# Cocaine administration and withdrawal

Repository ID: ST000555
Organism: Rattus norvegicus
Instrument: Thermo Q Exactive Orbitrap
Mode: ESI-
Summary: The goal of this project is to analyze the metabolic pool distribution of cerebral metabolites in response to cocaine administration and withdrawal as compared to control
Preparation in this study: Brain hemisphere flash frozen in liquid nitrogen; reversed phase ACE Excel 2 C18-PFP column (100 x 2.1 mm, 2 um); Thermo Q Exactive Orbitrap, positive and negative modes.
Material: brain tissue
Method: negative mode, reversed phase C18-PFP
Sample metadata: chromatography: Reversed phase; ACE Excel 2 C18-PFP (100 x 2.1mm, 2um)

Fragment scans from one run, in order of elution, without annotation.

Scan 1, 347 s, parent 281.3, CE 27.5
95.1	4
110.8	3
151.2	9
170.2	3
223.3	3
236.1	6
237.2	9
248.2	6
249.3	4
252.7	4
261.3	3
262.2	10
263.2	100
264.3	8
281.3	40

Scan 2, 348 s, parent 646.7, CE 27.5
263.3	20
347.3	13
364.3	36
365.4	72
366.4	27
367.4	11
390.5	100
391.4	48
392.5	21
406.5	20
598.7	17
613.7	15
614.7	35
615.7	57
616.7	80
617.7	35
627.6	54
628.6	30

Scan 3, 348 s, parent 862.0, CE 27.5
698.6	7
699.6	31
712.7	13
713.6	48
714.8	9
725.6	13
739.4	100
740.6	21
770.6	6
783.5	11
784.5	10
798.6	87
799.7	21
800.7	50
801.7	8
810.6	7
824.7	24
825.5	9

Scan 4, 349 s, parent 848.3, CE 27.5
447.3	4
699.5	15
700.6	55
701.6	32
725.7	3
727.5	100
728.4	17
770.8	5
771.5	18
786.0	12
786.7	47
797.8	10
798.7	7

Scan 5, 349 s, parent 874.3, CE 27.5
712.6	3
725.9	12
726.7	100
727.8	5
737.5	4
738.7	3
741.7	50
742.7	26
751.7	4
752.7	16
753.5	12
796.6	8
797.5	8
811.7	6
812.7	6

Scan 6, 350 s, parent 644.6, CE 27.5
261.2	21
347.4	12
363.3	6
364.4	36
365.4	59
366.4	9
388.4	12
390.4	100
391.6	24
406.4	22
596.7	14
597.6	8
612.6	29
613.8	21
614.6	89
615.6	35
626.8	8
627.7	51

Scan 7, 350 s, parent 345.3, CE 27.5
313.3	100
314.2	22
331.2	6

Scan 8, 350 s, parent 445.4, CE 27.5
191.0	11
295.2	5
313.3	100
314.3	22
331.3	5
415.4	34
416.4	11
427.4	14
428.4	5

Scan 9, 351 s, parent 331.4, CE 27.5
313.4	100
314.3	16
331.2	3

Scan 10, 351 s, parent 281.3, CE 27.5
137.1	3
141.4	3
245.3	4
248.1	4
253.3	3
261.3	11
263.1	100
264.2	15
281.3	74

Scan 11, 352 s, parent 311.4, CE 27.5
183.0	41
269.2	5
293.3	100
294.4	23
311.3	20

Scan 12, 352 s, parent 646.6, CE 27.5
263.3	20
347.4	13
364.3	38
365.4	65
366.4	23
390.4	100
391.4	41
392.4	15
406.4	17
407.4	9
598.6	15
613.6	10
614.7	35
615.7	45
616.6	74
617.7	28
627.6	40
628.6	25

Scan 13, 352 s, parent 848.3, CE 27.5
447.4	3
698.8	3
699.8	23
700.6	50
701.6	25
711.6	4
712.7	3
725.6	4
727.4	100
728.5	15
771.0	8
771.6	12
786.5	45
797.8	16
798.6	11

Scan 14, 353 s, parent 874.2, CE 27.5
726.6	100
727.6	4
737.5	5
738.6	4
741.7	48
742.7	23
752.6	14
753.6	7
796.4	9
797.6	7
810.5	3
811.7	7
812.6	3

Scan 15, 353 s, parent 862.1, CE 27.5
699.7	31
700.7	20
712.6	11
713.6	85
714.6	23
728.7	14
738.9	10
739.5	94
740.5	41
770.5	13
783.6	25
798.5	100
799.8	50
800.7	87
801.8	21
810.8	11
824.6	32
825.7	13

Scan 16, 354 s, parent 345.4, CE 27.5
313.3	100
314.3	14
331.2	4

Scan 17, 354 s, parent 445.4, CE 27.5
191.1	10
295.3	4
313.2	100
314.2	22
331.3	4
415.3	35
416.4	10
427.4	13
428.3	4

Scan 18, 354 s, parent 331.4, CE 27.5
313.3	100
314.2	16

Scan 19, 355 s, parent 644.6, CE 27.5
235.2	6
261.3	21
347.4	11
363.6	9
364.5	37
365.4	55
366.5	7
388.5	14
390.4	100
391.5	25
406.3	24
596.6	15
612.6	36
613.8	19
614.7	82
615.7	35
626.7	9
627.6	64

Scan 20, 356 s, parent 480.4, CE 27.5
408.5	12
409.4	100
410.4	4
421.4	3
424.2	83
425.4	15
437.4	4

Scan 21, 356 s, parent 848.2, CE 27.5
447.4	3
698.7	3
699.7	26
700.6	40
701.5	28
711.6	5
712.7	4
725.5	3
727.4	100
728.6	14
771.4	20
784.7	4
786.0	9
786.7	41
797.7	9
798.6	10

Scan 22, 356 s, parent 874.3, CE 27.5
726.5	100
727.6	6
737.6	4
741.7	50
742.7	23
752.7	12
753.5	12
796.7	8
797.6	4
811.7	7
812.6	6

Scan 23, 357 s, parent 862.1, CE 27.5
699.6	24
700.6	9
713.5	65
714.6	13
727.9	8
728.6	11
729.8	7
739.5	100
740.7	19
770.9	10
783.5	20
784.7	10
798.5	74
799.5	23
800.6	60
801.7	16
824.6	25
825.7	15

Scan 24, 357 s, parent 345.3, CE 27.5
313.2	100
314.2	23
331.2	6

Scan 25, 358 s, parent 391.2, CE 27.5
299.3	100
317.2	39

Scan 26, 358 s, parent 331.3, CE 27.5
313.3	100
314.3	22
331.3	5

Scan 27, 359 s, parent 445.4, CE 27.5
191.0	11
295.2	5
313.3	100
314.3	22
331.3	5
415.3	36
416.4	12
427.5	12
428.4	5

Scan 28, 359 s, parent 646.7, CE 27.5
263.3	21
364.4	37
365.5	69
366.5	25
367.5	9
390.3	100
391.5	43
392.5	21
406.4	19
598.6	16
613.6	11
614.6	38
615.6	48
616.7	83
617.8	36
627.6	49
628.6	29
629.6	12

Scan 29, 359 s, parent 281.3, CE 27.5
81.1	3
82.9	3
97.1	9
189.1	5
207.2	6
235.3	7
237.2	4
239.1	3
244.4	5
245.2	6
248.3	4
249.2	4
260.4	4
262.1	91
263.1	100
264.1	19
281.3	88

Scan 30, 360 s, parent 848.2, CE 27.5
447.4	6
698.7	5
699.7	18
700.7	42
701.5	29
711.5	4
712.6	3
725.6	5
727.4	100
728.5	11
770.6	3
771.5	21
784.5	3
785.9	9
786.6	41
797.7	7
798.7	7

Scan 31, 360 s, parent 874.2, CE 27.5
712.7	5
725.5	7
726.7	100
727.7	6
741.6	55
742.7	27
752.6	10
753.6	14
796.5	9
797.6	8
810.7	3
811.7	6
812.6	6

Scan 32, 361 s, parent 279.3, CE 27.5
97.0	3
243.2	4
259.3	4
261.2	100
262.3	18

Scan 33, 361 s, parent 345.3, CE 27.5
313.3	100
314.3	14
331.3	4

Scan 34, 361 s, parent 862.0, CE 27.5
699.7	31
700.6	10
713.6	51
714.8	6
728.7	7
739.6	100
740.6	32
770.7	8
783.6	17
784.7	8
798.0	12
798.6	49
799.8	17
800.7	45
801.7	9
824.5	17
825.4	9
826.8	8

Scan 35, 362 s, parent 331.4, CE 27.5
313.3	100
314.3	22
331.3	5

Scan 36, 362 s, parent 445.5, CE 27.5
191.0	10
295.2	4
313.3	100
314.4	17
331.3	5
415.3	34
416.3	9
427.4	12
428.4	4

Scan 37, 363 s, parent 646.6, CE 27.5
263.2	18
347.3	14
364.4	31
365.4	59
366.4	23
367.4	12
390.4	100
391.5	41
392.4	15
406.3	24
598.8	11
613.7	13
614.7	37
615.6	40
616.7	77
617.7	37
627.6	47
628.6	26

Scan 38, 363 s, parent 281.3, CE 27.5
191.2	4
200.9	3
237.3	7
248.3	4
252.3	4
253.4	8
263.3	100
264.3	29
265.2	3
281.2	69

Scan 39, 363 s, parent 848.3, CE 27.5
447.3	5
699.7	8
700.7	25
701.5	32
727.5	100
728.6	15
771.4	19
786.5	50
797.7	5
798.7	5

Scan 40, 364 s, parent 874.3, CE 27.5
712.7	3
726.6	100
727.6	7
737.5	4
741.7	53
742.8	29
752.7	13
753.6	12
796.6	7
797.5	7
811.7	6
812.6	6

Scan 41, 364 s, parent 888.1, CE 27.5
724.8	8
725.8	25
726.7	100
739.6	14
740.7	16
751.3	5
752.7	10
755.6	3
765.0	4
765.7	16
766.6	7
810.6	6
811.7	5
824.1	4
824.8	21
825.9	13
826.7	10
827.8	4

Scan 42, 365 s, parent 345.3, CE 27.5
313.4	100
314.3	15
331.3	4

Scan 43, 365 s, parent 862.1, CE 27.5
699.0	17
699.7	19
700.7	9
712.9	21
713.6	63
738.9	15
739.5	100
740.5	34
770.7	12
783.6	13
784.6	9
798.6	83
799.5	26
800.6	76
801.5	16
810.3	8
824.6	24
825.7	9

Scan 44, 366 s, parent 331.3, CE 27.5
313.3	100
314.3	26
331.3	5

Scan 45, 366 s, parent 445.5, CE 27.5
191.0	10
295.3	5
313.3	100
314.3	21
331.3	4
415.4	35
416.3	9
427.4	12
428.5	4

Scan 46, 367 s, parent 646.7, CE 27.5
263.2	17
347.4	12
364.4	37
365.4	62
366.4	25
390.4	100
391.5	37
392.5	23
406.4	23
598.6	15
613.7	17
614.6	32
615.7	44
616.7	90
617.7	29
627.6	55
628.6	30
629.6	12

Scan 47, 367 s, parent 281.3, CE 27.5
121.2	4
223.3	6
237.7	7
248.0	4
249.9	5
251.2	6
253.4	7
263.2	100
264.3	6
281.3	86

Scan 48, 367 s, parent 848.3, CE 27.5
447.2	4
699.7	7
700.6	24
701.5	26
727.5	100
728.4	15
771.3	21
772.6	4
786.5	49
797.8	3
798.7	5

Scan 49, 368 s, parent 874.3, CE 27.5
712.6	5
725.6	9
726.6	100
727.8	8
737.6	5
738.6	4
741.7	62
742.7	37
752.7	16
753.7	17
754.5	5
796.5	6
797.6	7
811.8	5
812.5	9

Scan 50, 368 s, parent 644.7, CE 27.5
261.3	19
347.5	12
363.4	12
364.5	41
365.4	48
366.4	10
388.4	32
389.5	12
390.4	83
391.5	23
406.4	18
596.8	14
612.7	37
613.6	14
614.6	100
615.6	38
627.1	17
627.7	66

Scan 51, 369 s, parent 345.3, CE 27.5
313.3	100
314.3	21
331.3	6

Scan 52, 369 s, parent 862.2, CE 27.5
699.6	14
700.5	11
712.7	17
713.6	67
714.6	33
725.6	11
728.7	11
739.6	100
740.5	46
770.7	15
783.4	28
797.8	14
798.6	87
799.7	52
800.6	70
801.6	12
824.6	18
860.6	12

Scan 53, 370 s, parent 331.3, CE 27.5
313.4	100
314.3	15
331.3	3

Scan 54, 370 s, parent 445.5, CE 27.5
191.0	10
295.3	4
313.3	100
314.3	21
331.4	3
415.4	34
416.4	9
427.4	11
428.5	4

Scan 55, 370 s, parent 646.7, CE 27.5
263.2	19
347.3	14
364.5	36
365.4	67
366.4	28
367.4	13
390.4	100
391.4	44
392.5	20
406.4	24
598.6	18
614.7	37
615.7	45
616.7	88
617.8	31
627.6	53
628.6	35
629.7	15

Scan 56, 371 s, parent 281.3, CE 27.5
181.1	4
222.2	6
225.2	3
237.2	4
245.2	5
248.1	5
249.1	4
250.1	5
253.1	4
261.8	8
263.2	100
264.2	18
281.3	94

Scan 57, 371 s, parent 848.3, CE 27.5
447.3	4
699.8	10
700.6	26
701.6	27
726.9	10
727.6	100
728.4	13
770.9	5
771.6	13
786.5	50

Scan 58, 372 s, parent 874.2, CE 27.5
726.5	100
741.7	39
742.8	21
752.7	12
753.6	6
796.5	6
797.6	3
811.8	5
812.6	3

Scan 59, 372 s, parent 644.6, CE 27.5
261.2	20
347.4	14
362.3	9
363.4	20
364.4	41
365.4	59
366.5	9
388.4	36
389.5	13
390.4	95
391.5	27
406.3	25
596.7	20
612.7	37
613.8	20
614.7	100
615.7	43
627.5	93

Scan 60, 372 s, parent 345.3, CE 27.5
313.2	100
314.3	24
331.3	6

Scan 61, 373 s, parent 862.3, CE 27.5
699.7	15
700.7	19
713.0	23
713.6	55
714.5	35
728.6	14
738.6	9
739.6	100
740.6	55
741.7	13
783.5	18
784.7	8
798.6	70
799.5	51
800.6	79
801.5	27
824.3	11
860.7	17

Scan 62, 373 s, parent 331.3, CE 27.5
313.3	100
314.3	16
331.3	3

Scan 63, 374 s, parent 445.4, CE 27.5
191.0	10
295.3	5
313.3	100
314.3	23
331.3	4
415.4	32
416.3	12
427.4	13
428.5	4

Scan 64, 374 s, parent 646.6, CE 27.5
263.3	19
347.3	14
364.4	40
365.4	65
366.5	23
390.5	100
391.4	36
392.4	15
406.5	19
598.7	17
613.7	15
614.6	29
615.7	47
616.7	79
617.6	32
627.5	57
628.6	35
629.7	13

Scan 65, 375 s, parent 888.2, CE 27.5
725.6	8
726.7	100
739.6	7
740.7	16
752.6	8
765.4	19
766.5	10
809.7	5
811.7	5
824.5	23
825.6	7
826.6	8
827.6	4

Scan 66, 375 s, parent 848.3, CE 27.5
699.6	4
700.7	21
701.6	26
727.5	100
728.6	18
770.9	4
771.5	15
786.0	5
786.6	37

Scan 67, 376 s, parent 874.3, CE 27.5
725.7	11
726.6	100
727.6	10
741.6	12
742.7	5
752.6	12
753.5	18
754.5	4
796.6	4
797.6	6
811.5	5
812.6	10

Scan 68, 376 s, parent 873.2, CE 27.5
724.7	58
725.9	43
726.6	100
737.4	6
741.6	14
750.5	5
751.9	8
752.8	16
755.4	4
785.4	6
796.5	31
799.5	6
806.6	5
810.4	8
811.7	16
826.4	9
828.9	5
840.1	4

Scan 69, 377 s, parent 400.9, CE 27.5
294.8	90
295.9	4
400.9	100

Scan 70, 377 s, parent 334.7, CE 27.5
294.9	100
295.8	3
315.3	3

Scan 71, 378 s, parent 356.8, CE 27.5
294.9	100
310.8	15
312.0	44
312.7	55
314.5	4
334.1	4
336.9	5

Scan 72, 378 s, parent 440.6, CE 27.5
335.0	7
378.0	5
378.6	6
396.9	5
400.9	100
402.1	6
419.8	3
431.0	6

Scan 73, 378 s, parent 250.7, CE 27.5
179.2	4
189.0	21
206.7	100
220.2	4
233.1	8
235.1	11

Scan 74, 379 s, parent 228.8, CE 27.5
167.0	3
184.2	12
184.9	50
188.9	100
190.0	3
